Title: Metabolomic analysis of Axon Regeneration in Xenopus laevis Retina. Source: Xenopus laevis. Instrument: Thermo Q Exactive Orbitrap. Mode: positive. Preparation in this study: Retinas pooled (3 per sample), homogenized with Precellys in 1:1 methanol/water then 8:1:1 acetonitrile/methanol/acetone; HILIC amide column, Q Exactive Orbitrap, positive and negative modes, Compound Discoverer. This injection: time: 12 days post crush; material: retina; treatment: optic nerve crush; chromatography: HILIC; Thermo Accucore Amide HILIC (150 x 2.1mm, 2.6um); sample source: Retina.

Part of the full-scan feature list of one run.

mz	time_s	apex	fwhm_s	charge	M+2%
722.504	875	9.6e4	12	-	-
115.123	876	7.3e5	4	-	-
121.016	876	4.5e5	4	-	-
685.391	876	4.3e5	5	1	-
101.108	876	2.6e5	7	-	-
497.235	876	2.1e5	5	-	-
71.074	876	2.0e5	5	-	-
81.988	876	1.9e5	7	-	-
567.328	876	1.4e5	6	-	-
551.252	876	1.2e5	6	-	-
124.076	876	1.0e5	7	-	-
85.077	876	1.0e5	6	-	-
366.291	876	1.0e5	4	-	-
333.151	876	9.0e4	9	-	-
631.300	876	8.4e4	10	-	-
320.289	876	7.8e4	6	-	-
300.201	877	1.4e6	4	1	-
336.274	877	1.4e6	4	1	-
391.193	877	1.4e6	4	1	-
326.253	877	1.4e6	4	1	-
141.138	877	1.3e6	4	-	-
349.183	877	1.3e6	4	1	-
664.462	877	1.3e6	6	1	8
268.211	877	1.3e6	4	1	-
251.185	877	1.3e6	4	1	-
360.362	877	1.3e6	4	1	-
261.130	877	1.2e6	4	1	-
388.253	877	1.2e6	4	1	-
153.138	877	1.2e6	4	1	-
118.123	877	1.2e6	4	-	-
300.325	877	1.2e6	4	1	-
488.357	877	1.1e6	4	1	-
167.154	877	1.1e6	4	1	8
432.280	877	1.1e6	4	1	-
193.133	877	1.0e6	4	1	-
350.166	877	9.9e5	4	1	-
371.091	877	9.9e5	4	1	7
127.123	877	9.5e5	4	-	-
328.232	877	9.5e5	4	-	-
256.175	877	9.2e5	4	-	-
